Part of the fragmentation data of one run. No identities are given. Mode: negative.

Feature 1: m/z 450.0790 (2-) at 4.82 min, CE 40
78.9578/34;79.7347/4;96.9683/12;110.0351/9;111.0187/75;134.0460/100;135.0497/6;185.2513/4;199.2990/4;211.0007/12;217.6900/58;217.7122/5;253.2165/17;319.1759/5;346.0556/5;444.5421/4;450.0778/9;595.1433/7;820.5140/5

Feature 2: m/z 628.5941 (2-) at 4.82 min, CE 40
96.9683/38;110.0349/6;111.0189/44;114.7605/6;134.0459/100;145.2373/6;148.7376/6;154.0608/36;158.9247/19;186.0336/65;192.9901/11;211.0006/40;218.5454/42;218.5725/20;264.7238/6;272.9228/6;272.9553/11;305.0196/7;535.0730/19;628.5941/79;963.0756/7;1071.1609/8

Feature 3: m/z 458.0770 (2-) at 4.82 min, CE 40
78.9578/42;86.7035/7;98.4445/9;100.9966/8;104.9736/7;109.3439/9;111.0186/100;112.3351/9;112.6156/8;134.0458/59;150.0423/10;155.4178/9;187.3292/9;218.7102/78;247.5334/8;263.7694/8;458.0785/33;521.8450/9;595.6369/8;673.1655/10;894.9057/9

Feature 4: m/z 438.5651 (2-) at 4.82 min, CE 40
78.9579/34;96.9684/11;102.6036/6;111.0186/100;116.3808/5;134.0458/33;211.0008/15;282.8111/6;303.4361/8;423.9896/6;438.5695/10

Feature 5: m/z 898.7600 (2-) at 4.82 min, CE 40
140.0105/48;161.0440/7;182.0212/25;217.8725/7;217.8978/42;221.0653/14;242.0421/19;383.1179/18;506.1250/9;650.1716/7;668.1756/12;717.7167/10;738.7173/40;739.2240/13;766.7033/17;767.2098/14;816.7155/9;839.7430/18;848.7491/89;849.2473/39;849.7501/7;876.7239/8;877.2227/7;889.7554/16;898.7560/100;974.2734/7;992.2865/11;1193.3827/7

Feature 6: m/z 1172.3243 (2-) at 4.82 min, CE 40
161.0442/3;182.0213/12;219.4274/10;221.0652/3;242.0429/15;268.0592/6;383.1194/5;545.1713/3;932.2659/4;932.7596/2;962.2777/6;962.7826/3;1103.2947/4;1112.3235/2;1112.8319/3;1113.3243/5;1122.3182/14;1122.8174/10;1123.3311/4;1154.3208/9;1154.8215/8;1155.3320/5;1163.3209/37;1163.8143/34;1164.3096/15;1172.3248/100;1173.8363/5;2084.6033/3

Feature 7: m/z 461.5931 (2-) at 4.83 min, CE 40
78.9577/18;96.9683/6;107.0351/4;114.0536/3;134.0459/100;152.2485/3;203.4895/3;211.0008/4;217.7879/21;217.8152/12;303.4562/3;346.0557/3;461.5930/12;587.1857/3;595.1423/3;647.1935/3;809.2715/3

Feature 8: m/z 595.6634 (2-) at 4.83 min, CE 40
88.0388/5;96.9682/8;111.0186/8;127.0496/3;128.0334/3;134.0459/20;145.0603/2;154.0971/2;158.9242/24;159.0762/2;174.9787/2;176.9338/4;181.0963/2;207.0773/2;225.0875/2;272.9563/7;303.4555/2;305.0164/3;323.0266/4;384.9841/4;402.9953/12;442.1920/5;473.6263/1;586.6573/4;587.1598/2;595.6630/100;603.2596/5;788.3307/6

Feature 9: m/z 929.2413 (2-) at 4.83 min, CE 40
140.0105/45;161.0435/3;182.0212/11;220.4007/4;221.0650/4;242.0426/13;243.0468/2;268.0585/3;383.1179/4;545.1683/3;668.1781/2;788.2272/4;819.2368/6;819.7435/3;829.2292/3;869.2521/11;869.7493/5;870.2278/5;879.2328/21;879.7367/10;911.2266/6;911.7257/2;920.2403/30;920.7327/13;929.2424/100;1256.3759/2;1316.3882/5;1598.4379/2

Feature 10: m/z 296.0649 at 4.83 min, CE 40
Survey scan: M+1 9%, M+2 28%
105.1260/18;116.5435/20;164.0569/100;221.5855/91

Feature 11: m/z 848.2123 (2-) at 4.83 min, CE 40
117.0183/3;128.0335/5;138.9788/3;140.0104/46;182.0217/13;221.0649/3;242.0420/11;303.4529/4;383.1170/6;387.0938/3;405.0944/3;545.1732/4;707.1984/14;707.7031/3;738.2158/11;748.1943/5;788.2227/24;788.7219/11;789.2049/6;798.2062/34;798.7072/11;830.2150/6;839.2127/16;839.7092/5;848.2152/100;1094.3019/5;1154.3387/7;1634.0085/3

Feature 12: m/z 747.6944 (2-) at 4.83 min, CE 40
113.0230/16;128.0338/6;140.0106/23;172.6944/7;179.0542/6;179.9986/5;182.0216/12;189.5944/6;194.4741/7;195.1577/6;221.0662/6;242.0424/16;268.0591/10;303.4477/14;528.1110/7;550.2422/6;556.6340/7;557.1394/6;565.1694/8;587.6508/7;637.6662/100;638.1635/33;687.6820/30;688.1803/7;693.8788/9;738.6803/8;747.7001/23;835.6041/7

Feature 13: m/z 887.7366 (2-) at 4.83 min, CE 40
138.9795/7;161.0446/8;179.0544/6;221.0666/8;236.0323/27;278.0427/19;338.0642/16;383.1192/12;602.1451/6;675.6951/6;684.7019/11;705.7017/29;706.2076/10;746.1970/6;756.7186/8;764.2016/16;806.7311/5;815.7328/100;816.2342/41;816.7343/8;827.2068/5;828.2144/5;865.7407/87;866.2416/57;866.7369/7;926.2533/4;1031.3318/5;1088.3152/9

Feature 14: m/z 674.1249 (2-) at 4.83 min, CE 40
96.9681/26;99.0071/24;101.0229/12;107.0347/9;108.0502/7;111.0186/49;119.0337/7;134.0461/100;161.0445/12;179.0565/9;192.9899/9;211.0006/28;221.0648/9;224.8543/13;382.1118/10;383.1212/12;463.1385/11;483.7685/8;484.1430/23;506.1395/7;545.1686/11;565.1691/37;616.1016/24;616.5941/55;634.0775/10;674.1252/83;796.5255/10;957.0928/9

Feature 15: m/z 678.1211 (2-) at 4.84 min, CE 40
96.9678/11;105.7208/5;111.0181/11;134.0459/100;211.0006/12;217.0472/13;217.0835/34;261.0743/26;303.4479/19;310.0396/6;322.0630/7;346.0542/8;678.1227/20;695.9380/7;696.0584/7;748.1010/8;1075.8616/6;1095.1624/12

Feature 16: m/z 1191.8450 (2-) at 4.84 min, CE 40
179.0553/5;182.0212/12;221.0658/11;242.0425/7;268.0593/4;383.1190/13;506.1251/5;545.1723/9;668.1790/5;707.2287/6;830.2314/5;869.2851/4;974.2766/4;981.7976/4;992.2883/5;1091.8280/24;1092.3269/14;1132.8315/12;1133.3228/7;1141.8390/67;1142.3298/42;1142.8080/10;1154.3318/5;1182.8413/26;1183.3293/14;1183.8326/5;1191.8470/100;1316.3885/4

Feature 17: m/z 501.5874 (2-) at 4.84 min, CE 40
78.9578/78;95.1626/7;96.9683/39;110.0347/54;111.0187/87;128.4312/9;134.0458/100;139.6110/9;140.3328/8;148.6055/8;158.9240/8;174.0407/12;184.4178/8;210.9997/43;217.0465/28;217.0840/65;220.2185/33;220.2449/18;261.0737/68;446.0643/11;473.0833/16;501.5875/61;571.3069/9;742.1052/16

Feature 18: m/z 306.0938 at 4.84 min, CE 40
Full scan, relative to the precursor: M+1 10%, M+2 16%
50.7921/13;53.7811/9;57.3006/10;65.7529/13;68.0784/11;102.9557/13;131.2406/12;218.3727/100;303.4464/14

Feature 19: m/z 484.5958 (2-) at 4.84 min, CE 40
72.8577/6;78.9576/43;96.9684/12;120.6005/6;133.0152/7;134.0461/100;150.0407/25;164.0562/40;168.9599/6;174.2883/6;192.9909/6;211.0002/14;231.9462/6;303.4575/12;336.0434/12;353.0329/8;484.5944/45;632.3476/7

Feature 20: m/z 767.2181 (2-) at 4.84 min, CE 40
113.0231/16;117.0179/14;125.0230/5;138.9999/12;140.0104/8;153.0154/12;179.0541/5;181.0115/18;221.0655/10;225.0365/11;243.0482/22;303.4499/8;383.1191/5;387.0900/8;405.1007/8;549.1437/5;576.1558/15;607.1736/12;626.1672/59;626.6679/20;657.1872/62;657.6851/23;697.4792/6;707.0562/6;707.1957/100;707.6968/41;708.1910/8;717.1792/5

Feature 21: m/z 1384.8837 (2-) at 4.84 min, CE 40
221.0659/8;223.9445/4;242.0429/23;268.0600/7;383.1175/9;707.2253/4;1094.3104/4;1094.8269/4;1124.3262/5;1253.8485/5;1254.3475/6;1315.3433/8;1316.3749/7;1325.3729/7;1325.8730/5;1334.3676/9;1334.8837/9;1335.3821/6;1366.3721/25;1366.8774/24;1367.3640/10;1375.3822/74;1375.8821/68;1376.3796/33;1376.8887/5;1384.8845/100;2508.6897/5;2509.6902/4

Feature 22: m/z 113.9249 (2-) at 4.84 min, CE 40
51.9344/5;52.0748/6;61.5762/6;68.9946/13;69.9979/9;71.0125/24;71.0490/7;86.0314/5;89.7891/6;97.6820/5;97.9301/71;113.9250/100;144.2480/6;187.6642/6

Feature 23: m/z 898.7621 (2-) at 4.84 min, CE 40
140.0103/45;161.0443/16;182.0215/19;221.0664/18;236.0324/22;242.0423/16;258.0144/24;383.1218/16;668.1859/13;716.6925/11;717.7144/11;738.7178/36;739.2203/13;766.7023/68;767.2040/20;816.7095/31;817.2248/17;839.7481/13;848.7507/96;849.2527/48;867.2435/13;867.7282/12;876.7294/43;877.2370/25;889.7530/12;898.7558/100;992.2859/12;1154.3387/13

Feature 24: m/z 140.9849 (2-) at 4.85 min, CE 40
88.3442/17;93.8370/13;96.9590/44;130.1832/16;140.9852/100;196.8526/17;223.9338/15;236.3483/17

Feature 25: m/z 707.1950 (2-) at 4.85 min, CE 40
99.0074/30;101.0229/15;113.0230/23;117.0179/22;125.0227/7;128.0339/28;138.9998/18;153.0159/16;161.0446/7;181.0107/23;195.0261/7;221.0654/11;225.0374/11;243.0483/34;383.1198/9;387.0913/11;405.1005/8;526.1552/8;576.1594/27;576.6644/6;607.1781/39;607.6810/9;609.2486/16;626.1695/18;626.6724/6;657.1872/100;657.6888/36;707.1913/55

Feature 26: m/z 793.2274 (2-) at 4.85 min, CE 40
113.0234/12;128.0341/8;131.0340/7;221.0659/17;236.0322/17;253.0597/8;278.0448/7;295.0685/7;303.4494/14;355.0917/22;383.1216/17;603.1801/9;612.1821/11;633.1899/48;633.6954/8;683.6394/36;695.3802/9;733.1927/7;733.6552/22;734.2417/7;742.7030/9;743.2194/88;743.7159/40;764.2087/13;781.2244/12;793.2281/100;869.2776/9;1127.2909/7

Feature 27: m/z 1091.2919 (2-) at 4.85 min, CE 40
161.0446/5;182.0217/12;218.7198/8;218.7472/11;221.0654/7;242.0425/12;243.0469/6;268.0595/5;383.1196/7;545.1722/4;707.2236/3;851.2441/4;881.2556/8;950.2700/18;950.7711/4;981.2944/20;981.7885/10;1031.2985/33;1031.8022/18;1032.2968/8;1041.2849/16;1041.7905/7;1069.2786/8;1082.2844/33;1082.7848/16;1091.2943/100;1580.4834/4;1640.4910/4

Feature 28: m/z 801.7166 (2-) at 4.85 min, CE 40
117.0177/54;117.8041/16;129.0186/29;138.9995/28;140.0108/17;221.0665/22;303.4301/26;303.4652/38;383.1201/21;637.1599/48;668.1760/48;673.1496/22;695.4137/32;701.7010/29;718.1884/100;718.6878/57;723.1693/23;724.1740/24;742.7061/31;751.7106/55;752.2115/34;783.1880/44;783.6976/25;792.7059/24;801.7198/95;871.4901/19;1278.3346/21

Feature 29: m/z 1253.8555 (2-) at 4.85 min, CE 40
182.0216/14;221.0657/10;242.0427/11;268.0580/12;383.1188/8;693.8257/5;1013.2828/7;1013.7997/8;1043.3014/11;1043.8097/12;1112.3239/6;1184.3304/12;1184.8319/7;1193.3467/13;1193.8516/17;1194.3428/8;1203.3402/19;1203.8254/7;1204.3267/6;1231.3192/9;1231.8245/7;1235.3336/18;1235.8206/7;1244.3474/52;1244.8433/49;1245.3414/12;1253.8440/100;1316.3571/5

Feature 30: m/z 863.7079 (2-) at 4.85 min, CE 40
140.0100/19;171.9456/14;183.9908/12;198.9670/12;208.8904/14;224.8404/16;252.1410/12;284.1885/12;682.6606/20;703.6689/53;704.1678/23;732.6745/31;733.1796/19;753.6820/85;754.1791/43;760.1516/21;802.7838/15;803.7022/26;804.1925/34;804.6909/45;813.7018/67;814.2124/31;854.7029/31;863.7039/100;922.1867/16;1066.2312/18

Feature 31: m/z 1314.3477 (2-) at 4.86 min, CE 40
182.0212/32;221.0665/6;222.2521/4;242.0437/18;268.0599/9;303.4539/11;336.6953/5;420.9143/4;509.3228/5;682.8160/5;1214.3434/9;1214.8536/9;1255.3433/16;1264.3394/41;1264.8535/29;1296.3171/6;1296.8385/9;1305.3325/27;1305.8391/18;1314.3474/100

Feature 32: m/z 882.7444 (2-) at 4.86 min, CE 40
124.2636/13;129.0181/24;140.0109/35;143.5493/13;161.0443/22;168.5695/13;179.0551/13;218.1678/37;218.1944/100;221.0660/29;339.1459/14;383.1179/27;469.0794/14;707.2284/22;718.1898/25;749.2101/24;799.2090/61;799.7162/26;823.7303/37;824.2332/15;832.2463/46;832.7450/57;833.2386/22;864.2115/29;873.7335/73;874.2424/46;882.7422/93;1067.9810/15

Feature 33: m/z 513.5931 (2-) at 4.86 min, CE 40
78.9578/30;96.9684/13;107.0350/3;111.0187/44;134.0460/100;174.0409/6;192.9901/3;211.0005/20;217.0468/16;217.0833/35;218.0861/2;261.0737/34;305.0183/3;346.0554/8;419.0493/8;473.0813/3;513.5923/21;634.0659/3;766.1140/8

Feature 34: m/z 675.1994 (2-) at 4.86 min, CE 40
99.0075/68;101.0231/27;113.0231/27;117.0180/6;119.0336/8;131.0337/9;143.0338/7;161.0444/15;179.0549/14;221.0661/23;382.1106/10;383.1188/34;454.1328/11;463.1381/19;484.1425/52;484.6437/12;515.1606/20;535.1593/14;544.1646/13;545.1724/26;565.1692/100;565.6709/30;594.1741/6;615.1771/18;615.6818/6;666.1936/11;675.1990/47;707.2255/13

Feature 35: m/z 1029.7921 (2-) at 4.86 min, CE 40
161.0444/7;182.0213/15;221.0658/13;242.0429/11;383.1186/15;506.1276/6;545.1713/8;650.1701/5;668.1794/9;707.2271/6;819.7463/11;820.2495/5;830.2327/6;920.7700/7;929.7751/44;930.2746/25;970.7801/12;971.2771/7;979.7837/93;980.2826/55;980.7794/14;992.2867/7;1020.7859/16;1021.2861/12;1029.7908/100;1136.3279/5;1154.3394/7;1298.3785/5

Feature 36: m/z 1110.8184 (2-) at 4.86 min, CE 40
161.0444/6;179.0549/5;182.0213/13;221.0657/13;242.0428/9;268.0585/5;383.1190/15;506.1255/6;545.1718/9;668.1815/7;707.2266/6;830.2374/6;900.7700/7;992.2855/7;1001.7950/6;1010.8009/36;1011.3040/17;1041.7893/5;1051.8059/13;1052.3101/7;1060.8093/84;1061.3115/45;1061.8082/11;1101.8136/20;1102.3090/14;1110.8187/100;1154.3394/6;1316.3969/5

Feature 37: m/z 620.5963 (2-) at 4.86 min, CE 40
96.9682/20;107.0343/4;110.0342/4;111.0187/29;128.0337/9;134.0459/72;135.0499/2;146.0442/2;158.9239/9;170.0383/27;174.9788/5;192.9892/6;211.0006/20;221.9852/5;305.0167/6;328.0430/5;382.0476/2;384.9825/2;469.0515/4;535.0747/8;535.5775/3;565.0748/3;605.0813/3;608.1053/4;620.5963/100;633.0814/3;913.1479/2;1071.1508/3

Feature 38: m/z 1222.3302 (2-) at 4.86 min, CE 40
182.0213/15;221.0665/6;242.0428/19;268.0594/6;383.1179/8;545.1758/4;707.2289/3;932.2720/3;962.2723/7;962.7775/3;1091.8099/2;1142.8160/2;1153.3070/3;1154.3230/3;1163.3204/8;1163.8107/4;1172.3212/17;1172.8092/9;1204.3207/21;1204.8092/13;1205.3213/3;1213.3268/61;1213.8177/39;1214.3055/11;1222.3307/100;1802.5436/3;2184.6128/5;2185.6021/2

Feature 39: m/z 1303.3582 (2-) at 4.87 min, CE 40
182.0215/16;221.0662/7;242.0429/22;268.0596/6;303.4572/3;383.1183/7;545.1738/4;707.2290/4;1043.3120/5;1043.8103/4;1172.8333/4;1234.3407/4;1234.8326/4;1235.3452/3;1244.3378/8;1244.8301/5;1253.3556/12;1253.8527/7;1285.3472/22;1285.8453/11;1286.3533/4;1294.3541/65;1294.8551/49;1295.3517/10;1303.3582/100;1964.5878/3;2346.6589/5;2347.6392/4

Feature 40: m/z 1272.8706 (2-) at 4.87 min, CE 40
179.0557/5;182.0214/15;221.0658/16;242.0428/8;268.0598/5;383.1196/18;506.1285/5;545.1734/9;668.1851/7;707.2288/7;830.2375/5;974.2845/6;992.2950/6;1154.3477/5;1163.8524/5;1172.8613/22;1173.3513/18;1203.8450/5;1213.8539/16;1214.3458/9;1222.8644/65;1223.3682/54;1223.8523/20;1254.8451/5;1263.8644/31;1264.3595/26;1264.8530/10;1272.8724/100

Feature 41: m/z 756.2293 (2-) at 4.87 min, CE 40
113.0231/22;131.0336/8;143.0339/6;161.0445/14;179.0549/11;221.0659/21;383.1190/32;463.1372/6;484.1421/10;515.1615/8;535.1592/11;544.1638/19;545.1721/19;565.1693/54;565.6710/13;596.1883/18;596.6896/6;616.1847/12;625.1902/12;646.1964/100;646.6976/35;696.2043/16;696.7075/7;707.2264/14;747.2213/14;747.7228/6;756.2260/70;869.2794/11

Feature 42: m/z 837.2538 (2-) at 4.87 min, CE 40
131.0335/8;143.0337/7;161.0444/16;179.0552/11;221.0661/26;263.0774/7;383.1190/38;544.1634/7;545.1719/26;565.1683/13;596.1879/9;616.1854/16;625.1909/15;646.1962/60;646.6976/18;677.2146/30;677.7156/8;697.2126/13;706.2178/9;707.2252/16;727.2233/100;727.7244/34;777.2310/15;778.2377/7;828.2469/15;837.2526/71;869.2792/13;1031.3289/9

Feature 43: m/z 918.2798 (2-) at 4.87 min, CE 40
131.0337/10;143.0336/9;161.0443/19;179.0550/11;221.0659/36;263.0770/8;383.1190/50;545.1715/29;646.1957/11;677.2150/9;697.2126/14;706.2169/12;707.2247/21;727.2230/62;727.7233/21;758.2411/28;758.7425/10;778.2394/16;787.2422/7;808.2501/100;808.7495/41;809.2490/7;858.2579/14;859.2653/7;869.2786/14;909.2730/15;918.2797/75;1031.3296/7

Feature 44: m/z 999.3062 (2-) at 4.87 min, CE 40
143.0337/9;161.0445/19;179.0550/11;221.0660/37;263.0769/8;383.1190/50;545.1715/28;707.2253/22;727.2230/11;778.2397/12;787.2435/9;808.2501/59;808.7505/28;839.2682/25;839.7692/12;859.2665/15;859.7659/9;869.2786/13;889.2768/100;889.7776/58;890.2774/12;939.2853/16;939.7842/8;977.2538/12;977.7531/8;990.3014/16;990.8026/9;999.3060/93

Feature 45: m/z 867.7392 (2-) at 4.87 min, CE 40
140.0106/38;161.0443/6;179.0551/6;182.0214/17;221.0659/11;242.0428/13;383.1186/12;506.1268/8;545.1721/6;636.6875/6;650.1694/5;657.6921/19;658.1949/5;668.1819/16;707.2231/5;758.7180/8;767.7217/57;768.2222/17;808.7241/11;817.7307/100;818.2300/38;818.7288/7;830.2324/6;858.7331/11;867.7384/81;974.2806/5;992.2855/10;1316.3937/5

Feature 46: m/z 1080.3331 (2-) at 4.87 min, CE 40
161.0443/15;179.0551/9;221.0659/31;263.0768/8;383.1189/47;545.1713/25;707.2242/18;808.2502/9;859.2648/10;868.2712/8;869.2775/14;889.2759/42;889.7774/22;920.2930/14;920.7942/9;940.2946/10;940.7911/8;970.3035/80;970.8013/45;971.3023/12;1020.3118/15;1020.8096/10;1021.3173/10;1031.3286/6;1058.2795/11;1071.3241/16;1071.8278/10;1080.3314/100

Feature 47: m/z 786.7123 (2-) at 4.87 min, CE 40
113.0230/12;140.0106/50;161.0444/9;182.0214/20;221.0657/12;242.0429/19;383.1188/15;414.6122/7;506.1261/10;545.1720/9;546.6544/8;555.6595/11;576.6651/31;577.1653/8;626.6732/7;668.1812/20;677.6881/9;686.6954/64;687.1973/23;707.2067/7;727.6971/14;736.7039/100;737.2040/41;777.7068/9;786.7117/65;830.2325/15;869.2762/6;1154.3423/9

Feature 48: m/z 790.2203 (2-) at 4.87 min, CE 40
113.0231/11;117.0179/8;125.0226/3;138.9999/8;153.0158/7;161.0446/4;165.0154/3;181.0105/12;195.0266/4;221.0664/6;225.0373/7;243.0483/15;383.1189/5;387.0916/7;405.1006/7;545.1736/4;549.1432/3;567.1523/5;576.1635/4;607.1791/3;626.1683/40;626.6695/14;657.1871/33;657.6887/12;707.1957/100;707.6970/42;708.1969/7;991.2767/3

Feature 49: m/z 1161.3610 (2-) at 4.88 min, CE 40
161.0443/12;179.0546/6;221.0660/25;383.1189/33;545.1714/18;707.2248/14;869.2804/8;940.2906/5;949.3007/5;970.3036/28;970.8033/14;1001.3224/9;1021.3129/8;1051.3293/52;1051.8301/29;1052.3298/8;1060.8126/6;1061.3190/5;1101.3417/10;1101.8301/10;1102.3306/9;1110.8204/13;1111.3177/13;1139.3043/9;1139.8042/7;1152.3457/17;1152.8396/9;1161.3568/100

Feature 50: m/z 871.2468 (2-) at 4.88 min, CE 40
139.0002/8;143.0334/3;153.0156/6;161.0438/6;181.0108/10;195.0271/5;219.0508/3;221.0659/9;225.0372/9;243.0481/12;265.0325/3;383.1188/8;387.0892/9;405.0994/6;545.1725/4;549.1432/3;567.1573/5;657.1855/6;688.2145/4;707.1962/44;707.6981/12;708.1942/3;738.2132/33;738.7147/9;788.2221/100;788.7226/35;789.2180/8;820.7482/4

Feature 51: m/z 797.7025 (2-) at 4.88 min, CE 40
113.0229/35;117.0181/9;140.0105/52;182.0212/24;221.0662/11;242.0434/27;268.0581/17;276.0247/9;348.0467/15;383.1201/10;394.5851/10;634.1551/15;637.6643/100;638.1664/47;665.1710/24;687.6728/56;688.1797/22;690.1608/9;715.1783/33;737.6811/19;738.1791/10;738.6902/20;747.6928/42;748.1960/29;748.6948/15;788.6935/11;789.2020/9;797.7017/40

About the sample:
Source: Edwardsiella tarda
MS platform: Agilent 6470A
Strain: ATCC 15947
Treatment: control (no arginine)
Time: 5 h
Medium: M9 minimal medium
Material: Bacterial cells
This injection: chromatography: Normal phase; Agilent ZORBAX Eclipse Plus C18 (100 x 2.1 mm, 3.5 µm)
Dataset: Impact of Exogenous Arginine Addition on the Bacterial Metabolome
